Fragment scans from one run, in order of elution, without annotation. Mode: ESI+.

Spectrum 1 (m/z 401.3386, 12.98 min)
n, Peak m/z, Relative intensity %
1, 401.3398, 100
2, 175.1109, 20
3, 308.1661, 13
4, 117.0706, 12
5, 214.9600, 12
6, 365.3189, 12
7, 294.1517, 12
8, 371.3524, 12
9, 278.1219, 11
10, 145.1034, 11
11, 151.1563, 11
12, 359.9926, 11
13, 223.0889, 11
14, 129.9887, 11

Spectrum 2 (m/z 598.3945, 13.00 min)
n, Peak m/z, Relative intensity %
1, 598.3964, 100
2, 200.9499, 9
3, 596.4245, 8
4, 251.1456, 6
5, 596.3847, 5
6, 521.5751, 5
7, 596.3391, 5
8, 340.3527, 5
9, 177.1101, 5
10, 568.3636, 5
11, 243.9405, 5
12, 260.9471, 5
13, 558.5846, 5
14, 532.8392, 5

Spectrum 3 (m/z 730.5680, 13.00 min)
n, Peak m/z, Relative intensity %
1, 184.0739, 100
2, 589.5518, 90
3, 590.5596, 54
4, 591.5729, 51
5, 727.5601, 39
6, 730.5760, 37
7, 226.9546, 17
8, 726.5666, 16
9, 638.5092, 16
10, 660.5935, 16
11, 616.1732, 15
12, 727.4708, 15
13, 588.1475, 15
14, 127.1520, 14

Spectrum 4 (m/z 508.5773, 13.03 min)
n, Peak m/z, Relative intensity %
1, 508.5813, 100
2, 506.3948, 8
3, 471.3012, 6
4, 337.8091, 5
5, 416.9491, 5
6, 241.9210, 4
7, 204.0856, 4
8, 184.8878, 4
9, 256.2606, 4
10, 243.9372, 4
11, 463.3635, 4
12, 458.8548, 4
13, 219.0995, 3
14, 336.9245, 3

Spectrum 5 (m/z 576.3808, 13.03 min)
n, Peak m/z, Relative intensity %
1, 576.3846, 100
2, 573.4419, 6
3, 244.9734, 5
4, 426.3196, 5
5, 239.0261, 5
6, 158.9520, 4
7, 397.2899, 4
8, 488.7949, 4
9, 200.9560, 4
10, 134.9984, 4
11, 365.1307, 4
12, 423.7757, 4
13, 574.5231, 4
14, 189.1444, 4

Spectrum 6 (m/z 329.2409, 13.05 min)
n, Peak m/z, Relative intensity %
1, 329.2408, 100
2, 221.2226, 16
3, 307.2719, 14
4, 257.0712, 13
5, 288.1980, 13
6, 268.2717, 12
7, 269.2256, 12
8, 286.2797, 12
9, 156.0894, 10
10, 286.3158, 10
11, 107.9670, 10
12, 287.2797, 10
13, 162.9081, 9
14, 135.0030, 9

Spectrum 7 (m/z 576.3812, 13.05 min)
n, Peak m/z, Relative intensity %
1, 576.3849, 100
2, 538.3133, 12
3, 292.1611, 10
4, 136.1175, 9
5, 150.1249, 9
6, 336.3073, 9
7, 565.8748, 9
8, 149.0907, 9
9, 427.2156, 9
10, 200.9503, 9
11, 411.3193, 8
12, 537.3076, 8
13, 573.3416, 8
14, 574.3666, 8

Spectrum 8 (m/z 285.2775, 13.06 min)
n, Peak m/z, Relative intensity %
1, 285.2789, 100
2, 187.1760, 13
3, 201.1817, 13
4, 111.1164, 11
5, 135.1186, 10
6, 113.1311, 10
7, 163.1419, 10
8, 145.1188, 10
9, 283.2595, 10
10, 265.2402, 10
11, 248.2455, 9
12, 215.2048, 8
13, 107.0817, 8
14, 177.1682, 7

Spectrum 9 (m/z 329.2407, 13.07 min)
n, Peak m/z, Relative intensity %
1, 329.2415, 100
2, 327.2278, 35
3, 327.3380, 17
4, 286.2820, 16
5, 159.1149, 14
6, 222.1528, 13
7, 287.3233, 13
8, 308.9133, 13
9, 103.0709, 12
10, 327.2608, 12
11, 123.1178, 11
12, 135.0028, 11
13, 264.0387, 11
14, 159.1349, 10

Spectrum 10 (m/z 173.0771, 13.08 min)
n, Peak m/z, Relative intensity %
1, 173.0770, 100
2, 160.0980, 15
3, 171.0546, 13
4, 135.1034, 12
5, 142.9629, 5

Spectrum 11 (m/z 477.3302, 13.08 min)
n, Peak m/z, Relative intensity %
1, 477.3311, 100
2, 475.3257, 54
3, 475.3696, 20
4, 459.3785, 15
5, 90.9811, 15
6, 343.9412, 13
7, 311.1526, 13
8, 214.2567, 12
9, 270.9817, 11
10, 226.9548, 11
11, 475.4313, 11
12, 417.2167, 11
13, 342.8790, 11
14, 401.2342, 11

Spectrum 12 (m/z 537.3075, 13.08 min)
n, Peak m/z, Relative intensity %
1, 537.3094, 100
2, 283.2759, 35
3, 315.0121, 29
4, 285.3009, 24
5, 486.3112, 24
6, 404.9221, 24
7, 496.1520, 23
8, 302.2372, 22
9, 477.3426, 22
10, 365.1263, 21
11, 535.3884, 21
12, 136.0988, 20
13, 534.4471, 20
14, 282.2753, 19

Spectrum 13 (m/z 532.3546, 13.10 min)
n, Peak m/z, Relative intensity %
1, 532.3564, 100
2, 530.5408, 9
3, 270.9825, 7
4, 329.2396, 7
5, 349.2655, 7
6, 393.7982, 7
7, 107.0589, 7
8, 158.9600, 6
9, 484.1893, 6
10, 499.2511, 6
11, 284.9029, 6
12, 493.3234, 6
13, 243.9412, 6
14, 395.7318, 6

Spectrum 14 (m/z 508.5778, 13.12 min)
n, Peak m/z, Relative intensity %
1, 508.5801, 100
2, 256.2987, 8
3, 372.9759, 5
4, 420.2104, 4
5, 500.3373, 4
6, 505.4028, 4
7, 227.1255, 4
8, 283.2729, 4
9, 184.8901, 4
10, 287.1415, 3
11, 438.9280, 3
12, 405.3192, 3
13, 392.8356, 3
14, 506.5399, 3

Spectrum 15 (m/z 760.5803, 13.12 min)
n, Peak m/z, Relative intensity %
1, 184.0732, 100
2, 760.5902, 32
3, 552.5046, 16
4, 135.0043, 16
5, 758.5759, 14
6, 124.9999, 13
7, 757.4945, 11
8, 275.9021, 11
9, 241.1970, 11
10, 359.0259, 10
11, 236.9658, 10
12, 158.9613, 10
13, 169.1496, 10
14, 312.3582, 10

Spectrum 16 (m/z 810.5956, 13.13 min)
n, Peak m/z, Relative intensity %
1, 184.0724, 100
2, 124.9982, 16
3, 810.6017, 15
4, 226.9546, 14
5, 725.5473, 14
6, 808.5760, 13
7, 146.9811, 12
8, 216.9220, 8
9, 207.2164, 8
10, 185.0757, 7
11, 98.1052, 7
12, 750.5828, 6
13, 252.9619, 6
14, 399.0252, 6

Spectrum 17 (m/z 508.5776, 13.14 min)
n, Peak m/z, Relative intensity %
1, 508.5822, 100
2, 493.5456, 4
3, 257.9274, 4
4, 394.7950, 4
5, 506.3792, 4
6, 270.3242, 4
7, 284.3293, 4
8, 124.0717, 4
9, 242.2834, 4
10, 465.3322, 4
11, 469.3334, 4
12, 246.1493, 3
13, 446.3397, 3
14, 466.3460, 3

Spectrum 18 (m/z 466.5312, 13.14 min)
n, Peak m/z, Relative intensity %
1, 466.5320, 100
2, 242.2818, 10
3, 270.9778, 8
4, 240.2648, 8
5, 265.9768, 8
6, 116.9715, 7
7, 128.9537, 7
8, 96.0795, 7
9, 135.0031, 7
10, 423.3172, 7
11, 270.3013, 7
12, 311.0094, 7
13, 127.1475, 7
14, 310.8725, 7

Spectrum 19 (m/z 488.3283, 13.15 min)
n, Peak m/z, Relative intensity %
1, 488.3298, 100
2, 200.9505, 32
3, 352.9005, 21
4, 226.9496, 21
5, 372.9109, 16
6, 227.9544, 15
7, 196.0269, 14
8, 417.7992, 13
9, 468.3462, 13
10, 420.8745, 12
11, 486.1631, 12
12, 265.9735, 11
13, 308.9455, 11
14, 431.3644, 11

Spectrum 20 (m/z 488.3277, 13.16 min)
n, Peak m/z, Relative intensity %
1, 488.3311, 100
2, 447.3305, 13
3, 128.9604, 12
4, 270.9731, 12
5, 486.2417, 12
6, 158.9636, 11
7, 232.9057, 11
8, 232.1349, 11
9, 274.8717, 11
10, 431.3412, 11
11, 353.9106, 10
12, 236.9261, 10
13, 281.9314, 10
14, 129.9863, 10

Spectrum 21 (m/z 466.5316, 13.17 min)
n, Peak m/z, Relative intensity %
1, 466.5355, 100
2, 464.4272, 17
3, 270.9750, 16
4, 242.2848, 16
5, 135.0007, 16
6, 226.9490, 11
7, 464.3636, 11
8, 366.3981, 10
9, 325.2672, 10
10, 464.7396, 9
11, 182.0733, 9
12, 263.2765, 9
13, 265.9636, 8
14, 328.9103, 8

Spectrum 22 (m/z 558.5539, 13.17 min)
n, Peak m/z, Relative intensity %
1, 558.5580, 100
2, 226.9532, 16
3, 322.2561, 10
4, 106.9520, 10
5, 336.9419, 10
6, 221.9189, 10
7, 135.0060, 9
8, 270.9841, 9
9, 218.9199, 8
10, 488.8212, 8
11, 200.9532, 8
12, 352.8960, 8
13, 238.9214, 8
14, 541.3345, 7

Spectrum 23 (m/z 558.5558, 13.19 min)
n, Peak m/z, Relative intensity %
1, 558.5535, 100
2, 336.9250, 9
3, 354.8934, 9
4, 356.3195, 8
5, 200.9530, 8
6, 287.9648, 8
7, 543.4848, 8
8, 203.1001, 8
9, 271.0704, 8
10, 305.8848, 8
11, 421.8841, 8
12, 218.9226, 8
13, 352.8856, 8
14, 158.9644, 7

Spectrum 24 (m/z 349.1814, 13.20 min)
n, Peak m/z, Relative intensity %
1, 349.1807, 100
2, 129.9862, 15
3, 135.0018, 14
4, 240.8787, 14
5, 256.2613, 14
6, 264.2660, 12
7, 320.1336, 12
8, 121.1077, 12
9, 257.2658, 11
10, 184.0712, 11
11, 333.3028, 10
12, 173.0963, 10
13, 267.1591, 10
14, 270.9787, 9

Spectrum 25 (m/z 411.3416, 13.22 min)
n, Peak m/z, Relative intensity %
1, 411.3445, 100
2, 213.1688, 15
3, 297.8835, 14
4, 270.9919, 12
5, 135.1209, 11
6, 264.2676, 11
7, 150.1252, 11
8, 243.9402, 10
9, 184.0740, 9
10, 218.9198, 8
11, 137.1271, 7
12, 340.8335, 7
13, 373.2949, 7
14, 322.3096, 6

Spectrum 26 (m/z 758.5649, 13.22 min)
n, Peak m/z, Relative intensity %
1, 184.0726, 100
2, 226.9459, 33
3, 758.5754, 32
4, 135.0043, 20
5, 146.9805, 18
6, 85.9425, 12
7, 135.1186, 12
8, 284.9267, 11
9, 755.5757, 11
10, 174.8578, 11
11, 216.9308, 11
12, 535.9578, 11
13, 211.9965, 11
14, 662.8141, 11

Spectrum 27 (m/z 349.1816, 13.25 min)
n, Peak m/z, Relative intensity %
1, 349.1821, 100
2, 145.1008, 12
3, 307.0730, 10
4, 309.9500, 10
5, 347.3011, 10
6, 264.2687, 9
7, 347.1602, 8
8, 129.9862, 8
9, 332.1449, 7
10, 334.0191, 6
11, 347.2209, 6
12, 347.0823, 5

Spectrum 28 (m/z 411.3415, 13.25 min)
n, Peak m/z, Relative intensity %
1, 411.3425, 100
2, 189.0184, 55
3, 143.0649, 33
4, 216.9190, 30
5, 144.0670, 29
6, 301.1422, 28
7, 368.2097, 27
8, 409.2594, 27
9, 185.0744, 26
10, 302.1407, 23
11, 409.3157, 22
12, 184.0659, 18
13, 371.1677, 18
14, 369.0275, 17

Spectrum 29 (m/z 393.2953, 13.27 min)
n, Peak m/z, Relative intensity %
1, 393.2965, 100
2, 149.0210, 30
3, 150.0244, 13
4, 265.9587, 7
5, 296.1512, 6
6, 264.2686, 5
7, 279.1577, 5
8, 174.0770, 4
9, 255.1060, 4
10, 322.9636, 4
11, 167.0337, 4
12, 325.2100, 4
13, 345.0422, 4
14, 391.3239, 4

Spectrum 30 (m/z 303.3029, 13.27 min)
n, Peak m/z, Relative intensity %
1, 303.2996, 100
2, 301.1810, 93
3, 217.1095, 69
4, 138.1076, 65
5, 109.9718, 63
6, 271.1130, 28

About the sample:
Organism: Actinomyces naeslundii
Acquired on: maXis
Time: 24 h
Material: bacterial culture extract
Medium: SHI medium
Study: Actinomyces naeslundi oral isolate
